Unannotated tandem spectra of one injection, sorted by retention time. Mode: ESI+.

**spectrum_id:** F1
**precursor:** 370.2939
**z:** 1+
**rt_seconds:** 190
Peak m/z  RA [%]
370.2949  100.0
123.0245  97.1
154.0653  45.2
199.0457  22.4
217.2118  11.8
98.0392  9.1
95.0812  7.6
81.1160  5.9
339.2659  4.2
244.1940  3.4
352.3028  3.4
155.0110  3.0
161.1516  3.0
//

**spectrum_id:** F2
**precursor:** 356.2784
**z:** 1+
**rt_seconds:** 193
Peak m/z  RA [%]
123.0476  100.0
140.1000  54.0
81.0485  23.4
154.0956  21.5
145.0890  8.5
199.1906  7.3
185.1374  7.2
297.2848  6.6
135.1598  5.7
254.9160  4.7
319.2581  4.5
324.2626  4.4
296.0275  4.4
200.2102  4.4
320.2954  4.3
322.1878  4.3
286.1140  4.0
95.0754  3.9
339.3744  3.8
270.7599  3.7
203.1335  3.6
254.2121  3.4
//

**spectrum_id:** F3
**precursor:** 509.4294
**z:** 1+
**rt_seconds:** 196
Peak m/z  RA [%]
356.2799  100.0
154.0596  31.2
478.3551  26.4
357.3466  5.9
479.4749  5.5
491.4764  3.1
//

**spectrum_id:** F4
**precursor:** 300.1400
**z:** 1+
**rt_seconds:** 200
Peak m/z  RA [%]
283.1061  100.0
86.0723  88.5
282.0926  32.4
169.1345  25.0
123.0988  23.2
255.2367  8.0
99.0120  7.1
202.9821  7.0
242.9802  6.2
115.1134  5.4
158.1074  4.9
284.9201  4.6
241.0716  3.1
//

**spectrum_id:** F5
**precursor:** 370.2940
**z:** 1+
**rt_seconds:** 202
Peak m/z  RA [%]
123.0002  100.0
154.0658  51.2
199.0217  24.7
217.0737  13.9
98.0725  9.8
339.1771  9.3
95.0463  5.6
288.3601  4.2
149.0703  3.5
352.2174  3.3
//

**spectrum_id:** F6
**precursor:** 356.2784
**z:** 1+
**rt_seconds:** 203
Peak m/z  RA [%]
123.0167  100.0
140.0743  73.6
154.1185  36.1
286.2053  28.2
81.1137  17.5
98.0760  16.9
199.2220  9.3
325.3506  8.4
339.2601  7.8
274.9750  5.3
299.0722  5.2
292.2092  5.0
338.2117  3.9
326.8358  3.9
91.0919  3.6
180.9456  3.5
313.3309  3.4
//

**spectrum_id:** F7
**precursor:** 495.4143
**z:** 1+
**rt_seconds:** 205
Peak m/z  RA [%]
356.2903  100.0
140.0386  87.1
342.3091  62.9
464.3793  33.9
477.2844  28.7
154.0009  16.5
413.0576  13.6
437.1172  13.1
478.2790  12.4
357.3631  10.1
411.1395  9.2
465.5108  7.4
123.0711  6.4
439.1681  6.1
435.1290  6.0
407.2451  5.9
141.0807  5.9
378.7840  5.0
440.1911  4.2
308.2995  4.1
351.2439  3.6
469.9434  3.6
//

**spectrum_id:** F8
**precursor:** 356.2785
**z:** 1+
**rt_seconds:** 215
Peak m/z  RA [%]
123.0107  100.0
140.0793  78.1
154.1154  22.9
339.2007  17.4
199.0753  16.9
325.2173  12.9
81.1037  10.6
338.2264  8.2
282.1974  6.5
239.0433  3.3
158.1036  3.2
298.8709  3.1
//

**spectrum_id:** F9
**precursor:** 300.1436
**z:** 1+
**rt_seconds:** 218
Peak m/z  RA [%]
283.1816  100.0
282.1976  52.9
241.0818  18.7
200.0943  13.0
241.9848  11.6
187.2003  9.4
185.0283  7.1
215.2245  6.1
216.0591  5.5
255.1839  4.5
118.8653  4.3
237.0455  3.7
240.2147  3.7
247.2089  3.1
//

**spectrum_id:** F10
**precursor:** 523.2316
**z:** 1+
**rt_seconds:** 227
Peak m/z  RA [%]
504.5008  100.0
128.9530  98.8
176.9544  67.2
427.4969  66.5
505.2791  65.8
309.8574  65.7
149.8770  60.6
127.0535  55.7
//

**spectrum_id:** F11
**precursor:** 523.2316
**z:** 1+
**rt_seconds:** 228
Peak m/z  RA [%]
465.1654  100.0
504.5609  49.1
505.4520  24.0
478.8507  21.3
463.0358  15.5
464.4353  14.9
487.4242  13.8
168.1145  13.1
485.3129  10.4
491.1714  8.1
438.2585  7.9
240.2075  6.4
441.1728  6.0
480.7184  5.2
461.0057  5.2
420.9858  4.1
425.2866  4.0
356.3408  4.0
455.3756  3.8
352.3601  3.6
185.9738  3.5
466.3968  3.0
//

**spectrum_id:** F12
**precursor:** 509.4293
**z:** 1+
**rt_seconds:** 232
Peak m/z  RA [%]
356.3010  100.0
154.0322  31.0
478.3953  28.8
491.3858  7.1
357.3911  3.7
//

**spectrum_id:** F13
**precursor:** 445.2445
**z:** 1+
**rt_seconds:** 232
Peak m/z  RA [%]
271.2054  100.0
253.1944  29.6
427.3215  17.5
409.3057  11.8
204.9383  10.4
399.3265  7.0
221.7491  6.0
249.0761  5.9
385.3042  5.8
124.9077  5.3
295.7761  5.2
187.9211  4.8
275.8086  4.7
388.2292  4.6
97.8697  4.5
274.7940  4.3
228.9417  4.0
//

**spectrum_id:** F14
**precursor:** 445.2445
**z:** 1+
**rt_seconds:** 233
Peak m/z  RA [%]
427.2472  100.0
271.1618  66.9
409.3723  31.2
399.3773  17.0
429.1151  11.9
385.1873  11.1
362.9388  9.8
408.4546  7.6
386.1363  4.8
353.2831  4.4
387.2918  4.0
391.3206  3.9
321.3832  3.6
329.3878  3.2
287.2385  3.0
//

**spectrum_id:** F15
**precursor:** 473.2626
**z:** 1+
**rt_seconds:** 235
Peak m/z  RA [%]
409.1743  100.0
437.3372  14.0
455.3506  13.3
357.1442  10.2
437.2601  9.3
119.0846  8.9
391.1755  8.4
135.0783  7.0
379.3504  6.2
217.0265  6.1
201.1651  5.7
264.7950  5.6
364.2972  5.5
102.9275  4.9
//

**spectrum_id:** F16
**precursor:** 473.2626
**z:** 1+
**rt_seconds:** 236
Peak m/z  RA [%]
455.3261  100.0
437.2611  61.0
413.2629  30.3
409.2826  15.7
454.0422  12.1
391.0661  10.7
357.0170  10.6
255.2264  10.5
387.4470  9.4
389.3665  9.4
415.0850  9.3
380.1815  9.2
162.9546  7.9
431.2285  7.3
164.1325  7.2
367.3632  6.6
456.3464  6.5
428.8179  6.0
175.0483  5.8
411.3716  5.3
329.1369  4.6
345.2504  4.5
//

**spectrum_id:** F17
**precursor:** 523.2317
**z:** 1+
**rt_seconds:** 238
Peak m/z  RA [%]
465.1509  100.0
504.5483  15.4
463.3340  12.8
505.5397  7.7
441.2861  5.3
265.1730  4.1
491.2685  4.1
506.2430  3.8
295.7052  3.4
440.0851  3.4
//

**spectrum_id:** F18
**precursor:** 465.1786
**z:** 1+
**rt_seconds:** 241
Peak m/z  RA [%]
433.1165  100.0
387.1466  69.2
409.0400  38.0
331.1103  4.6
377.0616  3.1
//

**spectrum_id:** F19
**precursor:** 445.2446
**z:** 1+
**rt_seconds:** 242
Peak m/z  RA [%]
427.2965  100.0
271.2545  56.8
428.9877  38.1
409.3149  30.8
345.1982  24.1
385.0383  24.0
426.3036  22.4
399.2776  19.3
261.1309  14.3
331.3390  12.6
315.1501  12.4
436.6783  12.0
400.4467  11.5
391.2344  10.2
389.1476  10.2
373.1710  9.4
387.2008  9.1
402.9856  8.7
328.9296  7.9
348.9283  7.3
360.0120  7.2
207.2558  6.8
//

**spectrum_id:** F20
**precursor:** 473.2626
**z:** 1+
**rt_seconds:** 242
Peak m/z  RA [%]
409.1732  100.0
119.0853  37.6
275.0552  23.5
134.9787  21.7
201.9383  21.3
323.6614  21.0
357.1476  20.9
274.7153  20.7
388.7446  19.6
219.9398  19.5
313.2515  19.1
135.8537  17.5
//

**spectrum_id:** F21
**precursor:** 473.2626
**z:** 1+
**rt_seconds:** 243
Peak m/z  RA [%]
437.3408  100.0
455.2860  70.9
415.1898  47.1
357.0744  22.7
391.2598  21.1
175.1070  19.5
409.2896  19.5
456.1500  19.3
435.2218  18.2
413.1415  17.9
198.9484  17.5
399.2628  15.8
410.4070  15.3
241.2472  10.8
367.3948  10.7
245.1269  10.6
417.3717  10.0
377.4610  9.9
413.8742  9.8
395.2586  9.8
400.3629  8.5
247.2130  7.9
//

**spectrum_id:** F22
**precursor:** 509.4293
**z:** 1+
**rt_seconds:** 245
Peak m/z  RA [%]
356.2682  100.0
154.0494  33.3
478.3551  28.4
122.9775  4.6
491.3232  3.8
357.3683  3.7
//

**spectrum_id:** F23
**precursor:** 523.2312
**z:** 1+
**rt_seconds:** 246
Peak m/z  RA [%]
465.0457  100.0
504.4728  8.6
505.2818  6.1
463.1142  5.0
438.8896  3.3
//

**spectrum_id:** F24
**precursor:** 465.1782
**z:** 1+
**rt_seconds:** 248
Peak m/z  RA [%]
433.0442  100.0
387.0825  65.5
409.0009  43.8
331.0425  4.8
376.9780  3.1
//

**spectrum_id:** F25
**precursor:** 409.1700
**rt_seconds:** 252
Peak m/z  RA [%]
409.1743  100.0
331.1299  12.6
377.0909  12.2
313.1195  1.9
321.0284  0.6
117.0096  0.6
391.1060  0.6
//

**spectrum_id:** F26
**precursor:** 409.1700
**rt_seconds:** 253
Peak m/z  RA [%]
377.0183  100.0
331.0762  62.3
//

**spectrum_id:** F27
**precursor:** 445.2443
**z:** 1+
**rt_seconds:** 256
Peak m/z  RA [%]
409.2675  100.0
427.4135  84.0
271.1411  73.5
283.1701  55.9
385.1734  41.9
362.9741  40.2
429.0300  35.5
391.2925  30.6
384.1756  25.9
387.2043  25.0
321.2629  24.9
303.0976  22.1
157.1152  15.9
407.1630  12.8
340.8571  12.1
305.0108  12.0
335.0336  9.8
381.2477  9.2
329.2025  8.5
399.3246  7.6
293.8038  3.9
//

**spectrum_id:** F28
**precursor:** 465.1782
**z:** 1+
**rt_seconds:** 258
Peak m/z  RA [%]
433.1263  100.0
387.1519  65.3
409.0874  40.7
331.1178  4.8
//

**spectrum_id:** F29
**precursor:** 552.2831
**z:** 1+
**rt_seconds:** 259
Peak m/z  RA [%]
433.1524  100.0
465.1792  69.5
387.1923  68.0
331.1299  38.0
409.1172  21.7
377.0916  20.3
369.1842  6.9
164.9198  6.6
95.8733  3.9
140.1415  3.7
151.1442  3.5
177.0512  3.5
200.1113  3.4
378.3356  3.3
114.9219  3.1
//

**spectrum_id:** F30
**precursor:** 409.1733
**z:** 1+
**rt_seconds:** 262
Peak m/z  RA [%]
377.0824  100.0
331.1667  67.1
391.3408  4.2
//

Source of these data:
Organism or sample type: Homo sapiens
Instrument: LTQ Velos ETD
Study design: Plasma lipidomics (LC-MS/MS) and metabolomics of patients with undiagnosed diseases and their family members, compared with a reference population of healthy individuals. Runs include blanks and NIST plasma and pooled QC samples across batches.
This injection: material: blood plasma; method: LC-MS/MS lipidomics, positive mode; clinical group: undiagnosed disease network participant (proband or relative)
Dataset: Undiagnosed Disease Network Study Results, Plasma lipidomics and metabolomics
